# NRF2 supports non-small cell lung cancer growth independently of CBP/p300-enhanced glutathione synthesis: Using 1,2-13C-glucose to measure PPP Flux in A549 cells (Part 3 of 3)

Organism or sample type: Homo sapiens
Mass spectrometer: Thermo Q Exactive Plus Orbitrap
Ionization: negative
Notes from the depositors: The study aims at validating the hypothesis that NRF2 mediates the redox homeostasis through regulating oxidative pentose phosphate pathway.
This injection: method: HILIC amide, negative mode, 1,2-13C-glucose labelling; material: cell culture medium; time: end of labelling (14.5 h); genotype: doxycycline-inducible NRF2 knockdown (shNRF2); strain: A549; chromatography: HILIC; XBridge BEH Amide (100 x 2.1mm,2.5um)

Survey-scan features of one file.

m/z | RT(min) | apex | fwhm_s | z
187.046 | 0.30 | 1.1e5 | 20 | -
113.034 | 0.30 | 8.3e4 | 17 | -
137.986 | 0.30 | 7.8e4 | 22 | -
287.984 | 0.30 | 7.4e4 | 40 | -
141.091 | 0.31 | 1.2e5 | 36 | -
135.970 | 0.31 | 1.0e6 | 6 | -
249.100 | 0.31 | 5.3e5 | 6 | -
118.029 | 0.31 | 1.6e5 | 4 | -
62.003 | 0.31 | 1.4e5 | 6 | -
113.023 | 0.31 | 1.0e5 | 13 | -
61.972 | 0.31 | 7.9e4 | 1 | -
117.927 | 0.32 | 7.3e5 | 2 | -
116.079 | 0.32 | 7.9e4 | 9 | -
154.993 | 0.33 | 2.3e5 | 13 | -
143.990 | 0.34 | 1.4e5 | 11 | -
250.981 | 0.34 | 8.6e4 | 12 | -
119.016 | 0.34 | 1.1e6 | 4 | -
139.998 | 0.34 | 8.0e4 | 3 | -
297.244 | 0.34 | 7.7e4 | 3 | -
267.233 | 0.34 | 6.9e4 | 9 | -
101.060 | 0.36 | 7.9e5 | 20 | -
269.213 | 0.36 | 7.1e4 | 30 | -
127.039 | 0.37 | 1.1e5 | 22 | -
147.962 | 0.37 | 7.0e4 | 37 | -
69.008 | 0.38 | 1.2e6 | 1 | -
127.000 | 0.38 | 8.7e5 | 3 | 1
248.846 | 0.38 | 5.2e5 | 6 | -
146.907 | 0.38 | 1.2e5 | 4 | -
248.990 | 0.39 | 2.7e5 | 40 | -
248.998 | 0.39 | 1.2e5 | 13 | -
69.008 | 0.39 | 1.1e6 | 2 | 1
248.984 | 0.40 | 7.4e5 | 40 | -
155.107 | 0.40 | 1.3e5 | 14 | -
136.990 | 0.40 | 1.7e5 | 21 | -
369.097 | 0.40 | 9.1e4 | 7 | -
122.023 | 0.41 | 7.9e4 | 1 | -
119.016 | 0.41 | 1.0e6 | 2 | -
165.018 | 0.42 | 1.2e6 | 45 | -
135.970 | 0.42 | 1.1e6 | 5 | 1
91.029 | 0.42 | 7.1e5 | 14 | -
134.894 | 0.42 | 6.1e5 | 15 | -
85.028 | 0.42 | 1.8e5 | 23 | -
249.100 | 0.43 | 5.3e5 | 6 | -
298.060 | 0.43 | 8.2e4 | 41 | -
116.971 | 0.43 | 1.0e5 | 6 | -
604.851 | 0.44 | 1.1e5 | 21 | -
174.954 | 0.45 | 9.8e4 | 5 | -
302.055 | 0.45 | 1.7e5 | 25 | -
248.998 | 0.45 | 1.3e5 | 4 | -
248.944 | 0.45 | 9.0e4 | 2 | -
295.085 | 0.46 | 7.5e4 | 28 | -
222.968 | 0.46 | 1.2e5 | 31 | -
142.040 | 0.46 | 7.3e4 | 11 | -
117.927 | 0.47 | 8.0e5 | 4 | -
159.914 | 0.47 | 9.7e4 | 6 | -
146.907 | 0.47 | 1.5e5 | 3 | -
348.043 | 0.47 | 1.1e5 | 22 | -
82.040 | 0.47 | 1.0e5 | 25 | -
297.957 | 0.47 | 8.8e4 | 9 | -
132.922 | 0.48 | 1.3e5 | 20 | -
96.008 | 0.49 | 1.6e5 | 23 | -
143.020 | 0.49 | 8.8e4 | 4 | -
209.934 | 0.49 | 8.5e4 | 30 | -
116.971 | 0.50 | 1.2e5 | 4 | -
91.029 | 0.50 | 7.7e5 | 135 | -
62.984 | 0.51 | 7.4e4 | 7 | -
135.970 | 0.51 | 1.0e6 | 2 | -
248.994 | 0.51 | 1.8e5 | 22 | -
286.912 | 0.51 | 1.6e5 | 33 | -
365.267 | 0.51 | 7.6e4 | 5 | -
249.102 | 0.52 | 5.1e5 | 3 | -
178.842 | 0.52 | 8.2e4 | 6 | -
89.023 | 0.52 | 1.3e5 | 47 | -
249.002 | 0.52 | 9.9e4 | 6 | -
248.847 | 0.53 | 5.2e5 | 8 | -
158.988 | 0.54 | 8.3e4 | 21 | -
168.066 | 0.54 | 7.3e4 | 6 | -
310.902 | 0.54 | 8.0e4 | 11 | -
112.984 | 0.55 | 5.4e5 | 5 | -
156.004 | 0.55 | 1.5e5 | 46 | -
188.971 | 0.55 | 1.1e5 | 26 | -
99.019 | 0.55 | 9.7e4 | 10 | -
248.998 | 0.55 | 8.2e4 | 3 | -
119.016 | 0.56 | 9.7e5 | 2 | -
248.952 | 0.56 | 1.5e5 | 30 | -
136.025 | 0.57 | 7.2e4 | 14 | -
232.979 | 0.57 | 1.6e5 | 40 | -
192.911 | 0.57 | 1.4e5 | 17 | -
112.954 | 0.58 | 9.7e4 | 5 | -
127.000 | 0.58 | 9.3e5 | 5 | -
235.953 | 0.60 | 9.6e5 | 44 | -
130.991 | 0.60 | 9.5e5 | 20 | -
248.956 | 0.60 | 3.1e5 | 49 | -
127.000 | 0.60 | 8.7e5 | 2 | -
116.971 | 0.60 | 1.3e5 | 4 | -
289.087 | 0.60 | 7.0e4 | 2 | -
146.907 | 0.61 | 1.1e5 | 3 | -
116.971 | 0.62 | 1.2e5 | 4 | -
460.104 | 0.62 | 1.1e5 | 3 | -
95.979 | 0.62 | 8.2e4 | 7 | -
185.060 | 0.62 | 7.8e4 | 3 | -
249.099 | 0.63 | 5.5e5 | 9 | -
248.850 | 0.63 | 2.9e5 | 2 | -
95.951 | 0.63 | 9.5e4 | 21 | -
281.983 | 0.63 | 9.7e4 | 12 | -
288.909 | 0.63 | 8.3e4 | 15 | -
215.051 | 0.63 | 7.7e4 | 2 | -
305.082 | 0.64 | 4.2e5 | 3 | 1
248.994 | 0.64 | 1.6e5 | 11 | -
119.946 | 0.65 | 2.9e5 | 42 | -
173.003 | 0.65 | 1.7e5 | 18 | -
175.000 | 0.65 | 7.1e4 | 13 | -
125.042 | 0.66 | 1.4e5 | 45 | -
118.029 | 0.66 | 1.7e5 | 6 | -
138.019 | 0.66 | 1.6e5 | 4 | -
117.927 | 0.67 | 8.1e5 | 14 | -
134.894 | 0.67 | 5.6e5 | 5 | -
299.006 | 0.67 | 8.0e4 | 12 | -
249.002 | 0.67 | 8.7e4 | 3 | -
99.925 | 0.68 | 1.0e5 | 16 | -
179.037 | 0.68 | 7.9e5 | 19 | -
248.846 | 0.68 | 5.2e5 | 6 | -
135.044 | 0.68 | 8.1e4 | 3 | -
146.907 | 0.68 | 1.1e5 | 3 | -
116.971 | 0.69 | 1.3e5 | 8 | -
293.176 | 0.69 | 1.0e5 | 10 | -
208.934 | 0.69 | 6.9e5 | 43 | -
213.055 | 0.69 | 4.6e5 | 3 | 1
210.931 | 0.71 | 2.8e5 | 44 | -
232.925 | 0.71 | 2.5e5 | 44 | -
160.934 | 0.71 | 1.8e5 | 47 | -
267.233 | 0.71 | 8.5e4 | 3 | -
156.998 | 0.72 | 2.1e5 | 51 | -
249.100 | 0.72 | 5.2e5 | 8 | -
256.961 | 0.72 | 1.1e5 | 21 | -
314.930 | 0.74 | 1.3e5 | 6 | -
63.991 | 0.74 | 9.4e4 | 15 | -
248.844 | 0.75 | 5.0e5 | 2 | -
249.105 | 0.75 | 1.2e5 | 1 | -
146.907 | 0.75 | 8.8e4 | 2 | -
292.946 | 0.75 | 1.2e5 | 2 | -
248.948 | 0.75 | 1.1e5 | 10 | -
197.093 | 0.75 | 9.6e4 | 6 | -
119.016 | 0.76 | 1.2e6 | 8 | -
331.033 | 0.76 | 8.7e4 | 3 | -
156.000 | 0.77 | 3.1e5 | 51 | -
99.924 | 0.77 | 1.0e5 | 3 | -
121.943 | 0.77 | 1.0e5 | 20 | -
196.903 | 0.77 | 8.5e4 | 9 | -
248.952 | 0.78 | 1.5e5 | 10 | -
127.000 | 0.78 | 8.2e5 | 2 | 1
60.019 | 0.78 | 2.2e5 | 3 | -
248.998 | 0.78 | 9.9e4 | 3 | -
228.204 | 0.79 | 7.4e4 | 2 | -
248.944 | 0.79 | 7.3e4 | 2 | -
127.000 | 0.79 | 9.0e5 | 3 | 1
135.019 | 0.79 | 1.2e5 | 8 | -
305.010 | 0.79 | 7.7e4 | 3 | -
273.127 | 0.80 | 4.9e5 | 4 | -
249.002 | 0.80 | 9.1e4 | 5 | -
248.948 | 0.80 | 7.2e4 | 5 | -
137.939 | 0.80 | 7.1e4 | 12 | -
141.923 | 0.80 | 8.1e4 | 3 | -
105.959 | 0.81 | 5.0e5 | 3 | -
122.024 | 0.81 | 4.1e5 | 3 | -
273.629 | 0.82 | 1.8e5 | 3 | -
473.283 | 0.82 | 2.4e5 | 4 | 1
116.971 | 0.82 | 8.6e4 | 6 | -
100.945 | 0.82 | 7.2e4 | 2 | -
200.019 | 0.82 | 7.2e4 | 2 | -
98.948 | 0.83 | 2.3e5 | 2 | -
421.227 | 0.83 | 1.2e5 | 2 | -
321.211 | 0.83 | 2.7e5 | 3 | 1
350.126 | 0.83 | 1.4e5 | 2 | -
307.195 | 0.83 | 8.1e4 | 2 | -
439.113 | 0.84 | 1.3e5 | 3 | -
327.180 | 0.84 | 1.5e5 | 3 | -
279.164 | 0.84 | 1.4e5 | 3 | -
353.200 | 0.84 | 1.0e5 | 3 | -
131.070 | 0.84 | 7.6e4 | 7 | -
339.200 | 0.85 | 8.2e5 | 3 | 1
167.836 | 0.85 | 2.6e5 | 10 | -
309.174 | 0.85 | 2.0e5 | 4 | -
337.206 | 0.85 | 8.9e4 | 3 | -
294.982 | 0.85 | 8.3e4 | 13 | -
347.151 | 0.85 | 7.6e4 | 2 | -
387.026 | 0.85 | 7.4e4 | 6 | -
132.899 | 0.85 | 7.0e4 | 5 | -
135.970 | 0.86 | 1.2e6 | 16 | -
135.894 | 0.86 | 1.8e5 | 12 | -
259.955 | 0.86 | 1.2e5 | 3 | -
96.959 | 0.86 | 1.2e5 | 3 | -
504.045 | 0.86 | 1.0e5 | 2 | -
267.152 | 0.86 | 8.1e4 | 3 | -
279.127 | 0.86 | 1.0e5 | 3 | -
62.003 | 0.86 | 9.6e4 | 7 | -
323.014 | 0.86 | 8.5e4 | 4 | -
194.988 | 0.86 | 7.6e4 | 3 | -
251.059 | 0.86 | 1.6e5 | 9 | -
601.533 | 0.86 | 1.4e5 | 4 | -
